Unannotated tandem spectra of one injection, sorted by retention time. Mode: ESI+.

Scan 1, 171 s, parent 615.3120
peak 70.065 0.050 | peak 102.056 0.093 | peak 145.060 0.056 | peak 173.056 0.124 | peak 215.139 1.000 | peak 216.142 0.074 | peak 230.118 0.039 | peak 256.090 0.050 | peak 274.103 0.177 | peak 275.105 0.029 | peak 284.084 0.029 | peak 286.139 0.028 | peak 302.099 0.570 | peak 303.105 0.057 | peak 314.203 0.030 | peak 337.156 0.031 | peak 342.201 0.027 | peak 355.160 0.072 | peak 373.172 0.132 | peak 383.155 0.031 | peak 401.166 0.172 | peak 402.176 0.068

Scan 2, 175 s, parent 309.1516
peak 84.045 0.270 | peak 84.080 0.058 | peak 103.056 0.124 | peak 110.049 0.095 | peak 120.081 1.000 | peak 121.064 0.133 | peak 121.094 0.080 | peak 129.100 0.110 | peak 131.049 0.091 | peak 140.017 0.055 | peak 186.090 0.153 | peak 206.900 0.059

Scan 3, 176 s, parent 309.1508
peak 70.065 0.077 | peak 84.045 0.244 | peak 103.054 0.095 | peak 110.074 0.055 | peak 116.060 0.058 | peak 119.082 0.060 | peak 120.082 1.000 | peak 121.065 0.063 | peak 121.084 0.135 | peak 129.079 0.057 | peak 186.096 0.066

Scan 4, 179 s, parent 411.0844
peak 70.066 0.033 | peak 161.033 0.047 | peak 169.082 0.044 | peak 179.060 0.059 | peak 192.067 0.059 | peak 236.056 0.072 | peak 237.063 0.046 | peak 268.048 0.290 | peak 269.043 0.070 | peak 274.113 0.047 | peak 276.083 0.048 | peak 285.113 0.077 | peak 286.060 0.041 | peak 300.099 0.088 | peak 301.108 0.134 | peak 302.100 0.040 | peak 329.105 0.217 | peak 330.108 0.110 | peak 349.077 0.043 | peak 393.066 1.000 | peak 394.069 0.190 | peak 395.068 0.072

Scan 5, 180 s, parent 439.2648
peak 70.065 0.074 | peak 84.083 0.032 | peak 86.097 0.101 | peak 87.103 0.041 | peak 98.984 0.030 | peak 110.072 0.040 | peak 141.102 0.027 | peak 187.117 0.034 | peak 213.125 0.113 | peak 214.126 0.038 | peak 344.141 0.028 | peak 371.009 0.035 | peak 420.061 0.028 | peak 437.236 1.000

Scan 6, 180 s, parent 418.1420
peak 70.065 0.035 | peak 71.071 0.019 | peak 84.080 0.018 | peak 86.096 0.078 | peak 87.100 0.022 | peak 120.080 0.023 | peak 127.088 0.018 | peak 129.102 0.034 | peak 184.097 0.020 | peak 201.122 0.064 | peak 211.094 0.019 | peak 260.118 0.064 | peak 261.117 1.000 | peak 262.122 0.279 | peak 263.121 0.026 | peak 264.113 0.170 | peak 265.122 0.036 | peak 276.114 0.039 | peak 293.116 0.484 | peak 294.117 0.105 | peak 295.122 0.022 | peak 354.179 0.026

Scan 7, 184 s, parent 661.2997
peak 70.065 0.161 | peak 86.097 0.093 | peak 104.053 0.294 | peak 106.046 0.046 | peak 173.092 0.068 | peak 185.059 0.066 | peak 187.108 1.000 | peak 188.111 0.137 | peak 219.080 0.057 | peak 231.062 0.307 | peak 286.102 0.289 | peak 299.126 0.046 | peak 300.191 0.089 | peak 334.105 0.138 | peak 362.102 0.562 | peak 363.108 0.088 | peak 447.192 0.141 | peak 448.194 0.060 | peak 475.186 0.515 | peak 476.189 0.098 | peak 622.029 0.137 | peak 661.295 0.058

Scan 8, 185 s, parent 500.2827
peak 72.081 0.054 | peak 86.097 1.000 | peak 87.099 0.048 | peak 89.059 0.054 | peak 111.044 0.041 | peak 116.071 0.406 | peak 117.073 0.047 | peak 127.050 0.047 | peak 143.119 0.071 | peak 145.059 0.073 | peak 155.069 0.055 | peak 173.055 0.169 | peak 215.139 0.199 | peak 216.143 0.039 | peak 240.135 0.105 | peak 241.117 0.061 | peak 258.146 0.584 | peak 259.149 0.075 | peak 286.139 0.651 | peak 287.141 0.179 | peak 357.213 0.221 | peak 385.205 0.066

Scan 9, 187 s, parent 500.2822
peak 72.081 0.081 | peak 86.096 1.000 | peak 87.101 0.089 | peak 99.043 0.026 | peak 116.071 0.330 | peak 127.054 0.022 | peak 143.116 0.029 | peak 145.062 0.065 | peak 173.056 0.260 | peak 185.164 0.039 | peak 213.161 0.023 | peak 215.137 0.146 | peak 240.134 0.070 | peak 241.118 0.039 | peak 258.145 0.562 | peak 259.148 0.094 | peak 272.121 0.062 | peak 286.140 0.448 | peak 287.143 0.071 | peak 357.213 0.173 | peak 358.222 0.030 | peak 385.202 0.041

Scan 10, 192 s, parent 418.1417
peak 70.064 0.011 | peak 86.097 0.015 | peak 110.071 0.013 | peak 120.082 0.014 | peak 130.062 0.013 | peak 182.083 0.010 | peak 185.129 0.012 | peak 259.112 0.012 | peak 260.118 0.063 | peak 261.126 0.653 | peak 262.133 0.146 | peak 263.134 0.012 | peak 264.114 0.016 | peak 265.123 0.013 | peak 273.123 0.014 | peak 277.118 0.011 | peak 278.129 0.010 | peak 293.116 1.000 | peak 294.119 0.186 | peak 295.122 0.038

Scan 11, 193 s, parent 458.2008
peak 123.066 0.079 | peak 124.075 0.108 | peak 136.075 0.116 | peak 138.090 0.563 | peak 139.097 0.126 | peak 168.070 0.205 | peak 226.051 0.076 | peak 229.160 0.063 | peak 261.093 0.061 | peak 286.072 0.217 | peak 287.074 0.084 | peak 299.104 0.990 | peak 300.103 0.178 | peak 301.087 0.067 | peak 302.091 0.055 | peak 303.091 0.107 | peak 304.082 0.267 | peak 317.114 1.000 | peak 318.115 0.265 | peak 319.097 0.125 | peak 321.108 0.195 | peak 322.104 0.074

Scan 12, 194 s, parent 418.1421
peak 86.096 0.015 | peak 94.052 0.015 | peak 120.077 0.017 | peak 170.086 0.013 | peak 210.096 0.012 | peak 236.115 0.011 | peak 260.117 0.047 | peak 261.126 0.525 | peak 262.128 0.137 | peak 262.991 0.010 | peak 263.136 0.019 | peak 276.113 0.011 | peak 293.116 1.000 | peak 294.119 0.231 | peak 295.125 0.033 | peak 354.170 0.025

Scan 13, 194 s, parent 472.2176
peak 84.082 0.033 | peak 86.096 0.043 | peak 124.075 0.060 | peak 138.092 0.080 | peak 163.086 0.035 | peak 171.073 0.110 | peak 182.081 0.089 | peak 183.086 0.029 | peak 209.094 0.045 | peak 210.100 0.031 | peak 219.076 0.035 | peak 224.106 0.060 | peak 229.109 0.029 | peak 233.038 0.061 | peak 281.096 0.033 | peak 299.104 0.630 | peak 300.105 0.169 | peak 315.149 0.080 | peak 317.113 1.000 | peak 318.115 0.148 | peak 320.118 0.031 | peak 335.123 0.042

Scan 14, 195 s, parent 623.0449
peak 291.937 0.047 | peak 331.954 0.091 | peak 351.960 0.066 | peak 373.969 0.043 | peak 393.973 0.217 | peak 395.967 0.043 | peak 413.974 0.083 | peak 415.973 0.155 | peak 455.986 0.177 | peak 457.981 0.047 | peak 475.994 0.197 | peak 477.990 0.404 | peak 478.986 0.043 | peak 540.007 1.000 | peak 541.008 0.122 | peak 558.016 0.287

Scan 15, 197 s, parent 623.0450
peak 289.947 0.059 | peak 331.955 0.070 | peak 351.959 0.063 | peak 393.970 0.175 | peak 413.977 0.164 | peak 415.971 0.138 | peak 455.989 0.165 | peak 457.984 0.059 | peak 475.993 0.214 | peak 477.989 0.383 | peak 540.007 1.000 | peak 541.011 0.080 | peak 558.015 0.381

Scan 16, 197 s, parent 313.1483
peak 116.071 0.241 | peak 147.049 0.245 | peak 148.057 0.511 | peak 161.065 0.852 | peak 166.062 0.355 | peak 174.074 0.262 | peak 183.074 0.359 | peak 188.076 0.283 | peak 203.076 0.376 | peak 204.084 0.414 | peak 233.069 0.709 | peak 247.099 0.334 | peak 251.084 0.253 | peak 252.904 0.266 | peak 269.115 1.000 | peak 270.112 0.262 | peak 277.097 0.342 | peak 288.924 0.300 | peak 289.923 0.270 | peak 291.128 0.890

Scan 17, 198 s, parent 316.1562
peak 86.099 0.089 | peak 130.066 0.251 | peak 132.081 0.397 | peak 136.075 0.096 | peak 142.061 0.076 | peak 144.082 0.315 | peak 159.091 1.000 | peak 160.093 0.112 | peak 170.058 0.504 | peak 173.061 0.094 | peak 261.108 0.094 | peak 269.960 0.080 | peak 301.151 0.125

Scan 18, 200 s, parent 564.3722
peak 89.060 1.000 | peak 120.078 0.232 | peak 133.085 0.954 | peak 136.078 0.154 | peak 177.056 0.234 | peak 177.112 0.450 | peak 217.117 0.245 | peak 232.931 0.159 | peak 245.120 0.154 | peak 279.133 0.183 | peak 299.078 0.178 | peak 316.198 0.205 | peak 365.995 0.199

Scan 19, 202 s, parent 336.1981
peak 69.037 0.150 | peak 118.065 0.140 | peak 120.081 1.000 | peak 121.084 0.125 | peak 138.896 0.115 | peak 143.120 0.142 | peak 145.020 0.237 | peak 148.059 0.121 | peak 161.063 0.321 | peak 163.025 0.222 | peak 173.004 0.136 | peak 174.021 0.117 | peak 189.043 0.253 | peak 207.053 0.148 | peak 233.072 0.389 | peak 235.074 0.132 | peak 236.117 0.121 | peak 251.080 0.290 | peak 292.119 0.175 | peak 313.146 0.226 | peak 320.107 0.171 | peak 321.100 0.113

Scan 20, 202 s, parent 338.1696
peak 84.081 0.097 | peak 86.096 0.287 | peak 120.081 1.000 | peak 121.085 0.141 | peak 167.085 0.077 | peak 223.110 0.378 | peak 226.098 0.081 | peak 233.166 0.179 | peak 234.169 0.102 | peak 265.065 0.079 | peak 331.170 0.083 | peak 336.154 0.109

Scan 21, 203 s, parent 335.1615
peak 85.027 0.087 | peak 86.097 0.296 | peak 95.087 0.065 | peak 120.080 1.000 | peak 145.018 0.125 | peak 161.064 0.118 | peak 183.078 0.090 | peak 187.085 0.072 | peak 189.043 0.067 | peak 223.109 0.142 | peak 226.098 0.067 | peak 233.162 0.119 | peak 254.109 0.067 | peak 264.963 0.076 | peak 269.117 0.063 | peak 277.095 0.106 | peak 291.127 0.089 | peak 292.923 0.072 | peak 313.142 0.189 | peak 321.125 0.074

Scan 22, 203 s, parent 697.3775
peak 506.809 0.515 | peak 532.291 0.500 | peak 602.035 0.470 | peak 622.055 1.000

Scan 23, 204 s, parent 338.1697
peak 86.095 0.413 | peak 120.082 1.000 | peak 155.069 0.190 | peak 159.091 0.187 | peak 242.922 0.201 | peak 262.932 0.212 | peak 265.080 0.179 | peak 312.920 0.170

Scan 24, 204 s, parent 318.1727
peak 70.066 0.248 | peak 84.959 0.181 | peak 99.044 0.121 | peak 160.084 0.146 | peak 176.084 0.127 | peak 180.097 0.129 | peak 196.988 0.125 | peak 207.055 0.187 | peak 221.104 0.121 | peak 239.084 0.259 | peak 282.084 0.127 | peak 283.069 0.875 | peak 294.143 0.150 | peak 301.082 1.000 | peak 302.089 0.140

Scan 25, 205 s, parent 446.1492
peak 86.096 0.018 | peak 116.072 0.015 | peak 145.076 0.021 | peak 157.077 0.023 | peak 158.086 0.047 | peak 159.091 0.015 | peak 169.077 0.074 | peak 170.084 0.469 | peak 171.089 0.094 | peak 184.089 0.016 | peak 185.095 1.000 | peak 186.097 0.144 | peak 202.074 0.785 | peak 203.075 0.052 | peak 260.121 0.080 | peak 261.128 0.109 | peak 262.135 0.026 | peak 276.111 0.022 | peak 293.115 0.091 | peak 294.118 0.045 | peak 321.118 0.024 | peak 418.134 0.032

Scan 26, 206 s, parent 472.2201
peak 86.097 0.049 | peak 94.069 0.034 | peak 110.072 0.032 | peak 124.075 0.103 | peak 136.076 0.043 | peak 138.092 0.055 | peak 156.100 0.027 | peak 182.081 0.117 | peak 271.109 0.036 | peak 281.093 0.053 | peak 282.099 0.028 | peak 299.103 1.000 | peak 300.107 0.123 | peak 301.104 0.031 | peak 315.094 0.031 | peak 316.102 0.035 | peak 317.114 0.919 | peak 318.116 0.203 | peak 319.090 0.036 | peak 319.115 0.037 | peak 333.109 0.047 | peak 335.126 0.041

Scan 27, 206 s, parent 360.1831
peak 86.098 0.307 | peak 89.061 0.170 | peak 189.046 0.134 | peak 335.658 0.246 | peak 349.180 0.134 | peak 357.171 0.144 | peak 357.669 1.000 | peak 358.165 0.157

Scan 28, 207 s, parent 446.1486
peak 158.084 0.067 | peak 170.083 0.405 | peak 171.085 0.070 | peak 185.095 1.000 | peak 186.097 0.152 | peak 202.074 0.730 | peak 203.076 0.103 | peak 233.149 0.048 | peak 243.078 0.046 | peak 260.116 0.058 | peak 261.131 0.133 | peak 275.127 0.043 | peak 293.122 0.111 | peak 321.122 0.099 | peak 342.129 0.046 | peak 363.028 0.038

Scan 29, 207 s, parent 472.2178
peak 70.063 0.078 | peak 124.075 0.170 | peak 136.078 0.100 | peak 137.081 0.094 | peak 138.089 0.073 | peak 181.076 0.057 | peak 182.086 0.084 | peak 232.929 0.052 | peak 242.083 0.067 | peak 299.102 0.967 | peak 299.180 0.052 | peak 300.105 0.228 | peak 301.082 0.100 | peak 317.113 1.000 | peak 318.117 0.221 | peak 319.102 0.057 | peak 333.111 0.085 | peak 336.123 0.051

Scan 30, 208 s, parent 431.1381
peak 86.096 0.025 | peak 120.079 0.013 | peak 123.119 0.013 | peak 159.061 0.017 | peak 169.076 0.052 | peak 170.084 0.223 | peak 171.087 0.058 | peak 189.923 0.013 | peak 201.124 0.017 | peak 202.073 0.304 | peak 203.077 0.080 | peak 216.124 0.024 | peak 269.108 0.017 | peak 274.122 0.572 | peak 275.124 0.091 | peak 278.109 0.015 | peak 290.117 0.032 | peak 306.112 1.000 | peak 307.116 0.254 | peak 367.166 0.280 | peak 368.172 0.088 | peak 369.176 0.019

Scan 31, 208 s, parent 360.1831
peak 86.097 1.000 | peak 120.080 0.177 | peak 129.102 0.208 | peak 190.074 0.180 | peak 199.180 0.399 | peak 200.182 0.242 | peak 204.068 0.199 | peak 227.179 0.326 | peak 245.182 0.208 | peak 340.118 0.171 | peak 348.173 0.183

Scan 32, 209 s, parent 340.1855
peak 146.066 0.899 | peak 149.059 0.823 | peak 157.081 0.747 | peak 167.061 0.798 | peak 225.141 0.924 | peak 254.965 0.810 | peak 315.665 0.734 | peak 337.171 1.000 | peak 337.667 0.747 | peak 338.169 0.912

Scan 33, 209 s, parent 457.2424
peak 86.097 0.327 | peak 89.061 0.102 | peak 133.087 0.200 | peak 231.115 0.124 | peak 257.121 0.118 | peak 301.085 0.235 | peak 303.134 0.096 | peak 319.094 0.297 | peak 331.174 0.117 | peak 393.149 0.151 | peak 395.159 0.132 | peak 420.161 0.274 | peak 421.147 0.206 | peak 422.152 0.093 | peak 432.213 0.138 | peak 438.118 0.090 | peak 438.159 0.172 | peak 439.157 0.132 | peak 440.146 0.106 | peak 454.224 1.000 | peak 454.728 0.726 | peak 455.220 0.237

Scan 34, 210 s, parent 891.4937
peak 891.477 1.000

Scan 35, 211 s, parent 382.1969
peak 69.032 0.320 | peak 83.050 0.289 | peak 89.060 0.990 | peak 99.044 0.442 | peak 111.043 0.345 | peak 120.079 0.289 | peak 305.152 0.294 | peak 313.198 0.325 | peak 347.159 0.477 | peak 357.671 0.426 | peak 379.181 1.000 | peak 379.684 0.954 | peak 380.182 0.985 | peak 380.694 0.411

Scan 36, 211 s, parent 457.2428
peak 89.061 0.484 | peak 155.071 0.149 | peak 201.120 0.183 | peak 256.024 0.131 | peak 275.134 0.163 | peak 301.078 0.177 | peak 319.096 0.245 | peak 328.123 0.133 | peak 338.124 0.140 | peak 349.183 0.220 | peak 357.118 0.179 | peak 410.237 0.133 | peak 421.142 0.165 | peak 438.163 0.218 | peak 439.159 0.172 | peak 454.221 1.000 | peak 454.723 0.773 | peak 455.220 0.417

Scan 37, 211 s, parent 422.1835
peak 94.065 0.024 | peak 120.081 0.038 | peak 122.061 0.196 | peak 136.111 0.028 | peak 138.089 0.030 | peak 179.096 0.052 | peak 180.102 1.000 | peak 181.104 0.123 | peak 190.087 0.030 | peak 237.109 0.021 | peak 253.100 0.023 | peak 281.075 0.021 | peak 299.109 0.024 | peak 301.154 0.326 | peak 313.215 0.023 | peak 400.718 0.025

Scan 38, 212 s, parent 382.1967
peak 86.097 0.700 | peak 178.005 0.413 | peak 204.078 0.446 | peak 233.165 0.580 | peak 260.128 0.733 | peak 261.133 0.520 | peak 347.168 0.386 | peak 379.682 1.000

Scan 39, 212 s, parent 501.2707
peak 84.080 0.279 | peak 231.039 0.141 | peak 343.135 0.406 | peak 480.236 0.129 | peak 481.234 0.176 | peak 490.735 0.150 | peak 498.249 1.000 | peak 498.753 0.752 | peak 499.253 0.511 | peak 499.751 0.292

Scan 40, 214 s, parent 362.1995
peak 99.045 0.598 | peak 133.087 0.836 | peak 136.077 0.508 | peak 302.142 0.524 | peak 359.685 1.000

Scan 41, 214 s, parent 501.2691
peak 89.061 0.131 | peak 120.084 0.113 | peak 133.082 0.156 | peak 145.058 0.110 | peak 177.111 0.112 | peak 215.139 0.181 | peak 343.149 0.186 | peak 390.360 0.124 | peak 398.098 0.122 | peak 418.235 0.126 | peak 438.967 0.117 | peak 462.138 0.143 | peak 474.982 0.191 | peak 498.254 1.000 | peak 498.750 0.409 | peak 499.138 0.119 | peak 499.255 0.306

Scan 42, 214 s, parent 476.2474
peak 86.099 0.363 | peak 133.085 1.000 | peak 177.113 0.257 | peak 180.102 0.241 | peak 195.123 0.294 | peak 217.102 0.363 | peak 229.152 0.424 | peak 303.055 0.408 | peak 343.177 0.245 | peak 349.186 0.282 | peak 463.991 0.310

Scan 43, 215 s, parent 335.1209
peak 94.053 0.011 | peak 139.054 0.012 | peak 169.076 0.067 | peak 170.084 0.614 | peak 171.087 0.084 | peak 184.087 0.022 | peak 202.074 0.729 | peak 203.077 0.088 | peak 232.101 0.026 | peak 233.107 0.057 | peak 260.095 0.016 | peak 261.103 0.047 | peak 262.106 0.013 | peak 273.112 0.014 | peak 289.109 0.413 | peak 290.112 0.075 | peak 317.103 1.000 | peak 318.106 0.179 | peak 319.109 0.017

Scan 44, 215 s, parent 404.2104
peak 89.059 0.434 | peak 144.078 0.134 | peak 156.012 0.318 | peak 241.135 0.134 | peak 246.143 0.168 | peak 278.969 0.153 | peak 282.096 0.134 | peak 303.138 0.160 | peak 304.134 0.212 | peak 305.161 0.156 | peak 320.157 0.134 | peak 320.951 0.163 | peak 331.175 0.241 | peak 347.174 0.165 | peak 379.190 0.186 | peak 391.198 0.385 | peak 393.226 0.134 | peak 401.192 0.691 | peak 401.697 1.000 | peak 402.197 0.335

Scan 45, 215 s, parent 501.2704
peak 89.058 0.160 | peak 111.044 0.066 | peak 112.086 0.062 | peak 133.084 0.280 | peak 177.114 0.055 | peak 199.103 0.054 | peak 201.122 0.076 | peak 215.139 0.059 | peak 217.104 0.057 | peak 287.151 0.081 | peak 303.165 0.047 | peak 305.159 0.092 | peak 349.183 0.074 | peak 365.155 0.052 | peak 393.219 0.060 | peak 404.201 0.060 | peak 476.236 0.086 | peak 498.251 1.000 | peak 498.752 0.882 | peak 499.216 0.059 | peak 499.255 0.207 | peak 499.755 0.079

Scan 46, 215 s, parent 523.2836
peak 120.079 0.136 | peak 133.082 0.105 | peak 147.043 0.087 | peak 154.085 0.089 | peak 173.080 0.105 | peak 239.097 0.094 | peak 261.131 0.090 | peak 305.149 0.086 | peak 341.106 0.111 | peak 393.204 0.132 | peak 498.262 0.100 | peak 520.265 0.871 | peak 520.767 1.000 | peak 521.264 0.258 | peak 521.318 0.090

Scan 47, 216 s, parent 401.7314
peak 69.035 0.597 | peak 177.114 0.689 | peak 206.087 0.555 | peak 332.175 0.639 | peak 347.166 0.488 | peak 359.097 0.496 | peak 365.667 0.479 | peak 375.203 0.832 | peak 379.185 0.874 | peak 396.218 0.555 | peak 399.206 1.000

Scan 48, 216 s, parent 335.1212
peak 94.053 0.011 | peak 157.075 0.010 | peak 169.076 0.088 | peak 170.084 0.729 | peak 171.087 0.100 | peak 184.088 0.023 | peak 202.074 0.825 | peak 203.077 0.100 | peak 204.080 0.013 | peak 232.100 0.031 | peak 233.107 0.061 | peak 260.095 0.019 | peak 261.104 0.053 | peak 273.114 0.013 | peak 289.109 0.446 | peak 290.111 0.075 | peak 317.104 1.000 | peak 318.107 0.169 | peak 319.109 0.018

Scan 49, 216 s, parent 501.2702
peak 89.060 0.259 | peak 90.063 0.047 | peak 113.061 0.073 | peak 133.086 0.211 | peak 175.097 0.066 | peak 177.114 0.183 | peak 199.096 0.098 | peak 215.136 0.054 | peak 217.104 0.056 | peak 239.126 0.056 | peak 243.121 0.078 | peak 261.131 0.098 | peak 305.158 0.046 | peak 360.934 0.047 | peak 437.242 0.062 | peak 498.251 1.000 | peak 498.752 0.850 | peak 499.259 0.360 | peak 499.753 0.149

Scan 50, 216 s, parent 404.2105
peak 94.049 0.271 | peak 102.056 0.271 | peak 103.055 0.258 | peak 263.061 0.279 | peak 303.145 0.325 | peak 317.917 0.242 | peak 401.188 0.637 | peak 401.697 1.000 | peak 402.120 0.321

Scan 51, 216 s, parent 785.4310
peak 84.046 1.000 | peak 475.048 0.841 | peak 647.209 0.855

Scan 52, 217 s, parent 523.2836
peak 86.099 0.183 | peak 133.084 0.263 | peak 136.077 0.196 | peak 187.111 0.371 | peak 261.132 0.179 | peak 283.175 0.126 | peak 287.154 0.132 | peak 416.990 0.128 | peak 505.288 0.142 | peak 513.221 0.117 | peak 520.262 1.000 | peak 520.766 0.770 | peak 521.280 0.146

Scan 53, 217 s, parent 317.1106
peak 86.094 0.068 | peak 158.930 0.044 | peak 169.076 0.313 | peak 170.085 0.758 | peak 171.085 0.078 | peak 173.074 0.049 | peak 183.079 0.069 | peak 184.087 0.084 | peak 195.050 0.050 | peak 202.074 1.000 | peak 203.075 0.110 | peak 214.925 0.046 | peak 227.083 0.097 | peak 233.106 0.103 | peak 289.106 0.143 | peak 290.113 0.067

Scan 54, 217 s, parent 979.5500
peak 217.121 0.898 | peak 294.186 0.869 | peak 683.296 1.000 | peak 745.443 0.928

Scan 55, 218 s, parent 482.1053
peak 94.052 0.095 | peak 95.061 0.281 | peak 154.065 0.116 | peak 157.007 0.106 | peak 166.065 0.104 | peak 167.074 0.180 | peak 198.055 0.107 | peak 246.025 0.068 | peak 259.112 0.189 | peak 260.119 0.965 | peak 261.122 0.163 | peak 291.100 0.238 | peak 292.104 0.146 | peak 324.078 0.085 | peak 326.095 0.069 | peak 340.075 1.000 | peak 341.080 0.181 | peak 342.074 0.136 | peak 352.157 0.129 | peak 356.069 0.063 | peak 357.077 0.057 | peak 416.117 0.157

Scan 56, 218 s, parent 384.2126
peak 260.128 1.000 | peak 286.000 0.695 | peak 303.043 1.000 | peak 331.223 0.913 | peak 361.679 0.652 | peak 368.067 0.935 | peak 381.696 0.836 | peak 382.202 0.924

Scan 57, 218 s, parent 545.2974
peak 129.053 0.091 | peak 130.087 0.066 | peak 133.086 0.140 | peak 177.113 0.083 | peak 180.095 0.087 | peak 217.108 0.156 | peak 269.115 0.074 | peak 305.159 0.102 | peak 349.182 0.142 | peak 393.218 0.091 | peak 437.233 0.075 | peak 439.889 0.066 | peak 452.660 0.108 | peak 457.709 0.091 | peak 481.045 0.094 | peak 492.413 0.079 | peak 499.061 0.075 | peak 504.080 0.099 | peak 534.295 0.084 | peak 542.276 1.000 | peak 542.780 0.675 | peak 543.281 0.298

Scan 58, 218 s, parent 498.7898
peak 87.044 0.133 | peak 89.060 1.000 | peak 95.050 0.110 | peak 111.045 0.199 | peak 113.060 0.198 | peak 131.069 0.173 | peak 133.086 0.975 | peak 143.118 0.109 | peak 173.081 0.176 | peak 177.114 0.366 | peak 195.121 0.157 | peak 199.095 0.240 | peak 217.101 0.110 | peak 219.124 0.151 | peak 239.151 0.180 | peak 243.128 0.240 | peak 273.095 0.128 | peak 283.178 0.117 | peak 287.145 0.162 | peak 349.189 0.146 | peak 371.227 0.160 | peak 464.247 0.139

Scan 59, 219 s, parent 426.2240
peak 83.049 0.519 | peak 89.060 0.783 | peak 99.045 0.750 | peak 124.997 0.298 | peak 183.107 0.288 | peak 186.092 0.279 | peak 234.933 0.284 | peak 238.093 0.274 | peak 261.130 0.303 | peak 263.078 0.288 | peak 303.141 0.279 | peak 304.135 0.495 | peak 309.111 0.298 | peak 333.905 0.274 | peak 375.193 0.322 | peak 391.198 0.582 | peak 419.218 0.361 | peak 423.207 0.807 | peak 423.714 0.803 | peak 424.207 1.000

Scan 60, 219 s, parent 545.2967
peak 89.060 0.340 | peak 133.086 0.319 | peak 155.071 0.137 | peak 166.086 0.102 | peak 195.123 0.111 | peak 239.147 0.142 | peak 287.152 0.127 | peak 307.159 0.107 | peak 315.107 0.236 | peak 316.115 0.116 | peak 327.199 0.111 | peak 349.192 0.123 | peak 393.208 0.101 | peak 413.489 0.099 | peak 437.234 0.104 | peak 481.262 0.104 | peak 499.059 0.140 | peak 504.082 0.175 | peak 520.258 0.096 | peak 542.277 0.886 | peak 542.772 1.000 | peak 543.282 0.410

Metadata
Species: Homo sapiens
Mass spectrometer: maXis
Preparation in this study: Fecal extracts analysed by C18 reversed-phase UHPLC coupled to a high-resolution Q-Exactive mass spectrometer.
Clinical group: ulcerative colitis
Material: feces
Project: IBD Severity Part 2 Human Samples
MassIVE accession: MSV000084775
